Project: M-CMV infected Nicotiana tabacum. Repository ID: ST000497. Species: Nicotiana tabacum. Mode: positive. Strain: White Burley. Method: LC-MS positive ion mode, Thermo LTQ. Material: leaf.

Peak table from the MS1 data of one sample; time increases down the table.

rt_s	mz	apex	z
358	808.0	1.3e4	-
358	601.6	1.2e4	-
358	322.7	1.2e4	-
358	377.1	3.8e4	-
358	192.2	2.2e4	-
358	425.3	1.3e4	-
359	906.7	2.1e4	-
359	956.4	6.0e4	1
359	865.3	4.4e4	1
359	295.1	2.8e4	-
359	192.6	2.4e4	-
360	775.1	6.4e4	-
360	774.6	5.0e4	-
360	592.3	2.2e4	-
360	593.3	1.5e4	-
360	535.7	1.2e4	-
360	413.5	6.3e4	1
360	774.0	6.0e4	-
360	955.9	4.6e4	-
360	310.5	3.1e4	-
360	934.5	2.6e4	-
360	406.4	1.3e4	-
360	612.8	1.2e4	-
360	803.3	1.8e4	-
361	371.3	2.0e4	-
361	647.8	1.7e4	-
361	733.6	6.6e4	1
361	771.4	5.5e4	1
361	751.0	5.5e4	-
361	580.3	2.6e4	-
361	393.5	2.4e4	-
361	754.9	1.3e4	-
361	461.5	1.2e4	-
362	735.9	4.5e4	-
362	770.3	3.8e4	-
362	341.4	2.5e4	-
362	731.9	2.3e4	-
362	806.1	1.8e4	-
362	730.9	1.5e4	-
362	908.2	1.4e4	-
362	743.4	1.3e4	-
362	511.4	1.3e4	-
362	629.9	1.2e4	-
362	696.7	1.6e4	-
362	753.6	1.6e4	-
362	819.6	1.4e4	-
362	732.3	4.9e4	-
362	449.2	4.0e4	-
362	443.4	3.1e4	-
362	659.4	3.0e4	-
362	754.2	2.4e4	-
362	697.6	1.4e4	-
362	517.1	1.4e4	-
362	730.2	1.2e4	-
363	775.8	5.4e4	-
363	602.6	3.7e4	-
363	658.5	3.3e4	-
363	977.3	3.0e4	-
363	842.6	1.7e4	-
363	804.1	2.9e4	1
363	303.4	2.8e4	-
363	837.0	2.2e4	-
363	271.3	1.9e4	-
363	940.9	1.6e4	1
364	278.6	3.9e4	-
364	160.4	3.8e4	-
364	164.3	3.8e4	-
364	603.4	2.4e4	-
364	116.0	2.1e4	-
364	683.2	1.9e4	-
364	893.3	1.6e4	-
364	633.8	1.6e4	-
364	302.3	1.5e4	-
364	432.2	1.3e4	-
364	781.4	1.3e4	-
364	851.9	5.9e4	1
364	850.0	4.8e4	-
364	901.8	4.6e4	-
364	862.9	4.6e4	-
364	915.8	4.2e4	1
364	639.5	3.8e4	-
364	706.9	3.8e4	-
364	848.8	3.7e4	-
364	666.4	3.7e4	-
364	924.8	3.1e4	-
364	667.5	2.6e4	-
364	933.8	2.5e4	-
364	224.0	2.3e4	-
364	984.6	2.3e4	-
364	835.6	2.3e4	-
364	961.9	2.2e4	-
364	820.7	2.1e4	-
364	665.8	2.1e4	-
364	997.8	2.0e4	-
364	684.4	1.9e4	-
364	870.9	1.8e4	-
364	661.3	1.8e4	1
364	202.0	1.7e4	-
364	975.4	1.6e4	-
364	218.1	1.5e4	-
364	969.3	1.3e4	-
364	847.0	1.3e4	-
364	612.6	1.3e4	-
364	186.1	1.2e4	-
365	907.8	6.6e4	1
365	902.7	6.3e4	-
365	614.4	5.9e4	1
365	879.9	5.6e4	-
365	336.4	5.2e4	-
365	850.8	4.6e4	-
365	638.5	4.5e4	-
365	886.9	4.1e4	1
365	705.8	4.0e4	-
365	875.7	3.8e4	-
365	185.1	3.6e4	-
365	165.0	3.6e4	-
365	295.5	3.2e4	-
365	874.8	3.2e4	-
365	900.6	3.0e4	-
365	910.7	3.0e4	-
365	951.9	3.0e4	-
365	937.8	2.9e4	1
365	593.5	2.8e4	-
365	893.7	2.6e4	1
365	822.6	2.6e4	1
365	337.5	2.5e4	1
365	930.6	2.3e4	-
365	217.0	2.3e4	-
365	927.8	2.3e4	1
365	353.4	2.2e4	-
365	216.2	2.0e4	-
365	628.1	2.0e4	-
365	824.8	2.0e4	-
365	870.6	2.0e4	-
365	209.1	1.9e4	-
365	324.4	1.9e4	-
365	629.3	1.8e4	-
365	171.2	1.7e4	-
365	769.7	1.7e4	-
365	834.0	1.5e4	-
365	644.7	1.5e4	-
365	895.9	1.5e4	-
365	860.8	1.5e4	-
365	129.1	1.5e4	-
365	173.1	1.4e4	-
365	149.0	1.4e4	-
365	648.6	1.4e4	-
365	194.2	1.4e4	-
365	790.2	1.4e4	-
365	635.5	1.4e4	-
365	645.8	1.3e4	-
365	942.3	1.3e4	1
365	348.3	1.3e4	-
365	221.1	1.3e4	-
365	847.9	1.3e4	-
365	674.6	1.3e4	-
365	869.6	1.3e4	-
365	166.1	1.2e4	-
365	904.7	6.0e4	1
365	640.4	5.1e4	-
365	981.1	3.8e4	-
365	915.4	3.8e4	-
365	462.3	3.7e4	-
365	923.8	3.2e4	-
365	280.2	3.1e4	-
365	192.9	2.8e4	-
365	791.6	2.7e4	-
365	965.8	2.5e4	-
365	703.5	2.4e4	-
365	759.6	2.4e4	-
365	210.2	2.3e4	-
365	935.8	2.2e4	-
365	771.7	2.2e4	1
365	936.9	2.2e4	-
365	976.0	2.2e4	-
365	978.4	2.2e4	-
365	721.8	1.9e4	1
365	718.4	1.8e4	-
365	755.8	1.8e4	-
365	611.2	1.7e4	-
365	652.6	1.6e4	-
365	899.7	1.6e4	-
365	592.0	1.6e4	-
365	858.5	1.5e4	-
365	671.6	1.5e4	-
365	310.4	1.4e4	-
365	169.1	1.4e4	-
365	289.2	1.4e4	-
365	953.7	1.4e4	1
365	646.9	1.3e4	-
365	174.1	1.3e4	-
365	946.6	1.2e4	-
365	785.9	4.8e4	-
365	980.1	3.7e4	-
365	883.7	2.7e4	-
365	628.5	2.6e4	-
365	949.6	2.3e4	-
365	983.6	2.0e4	-
365	964.9	1.9e4	-
365	594.7	1.7e4	-
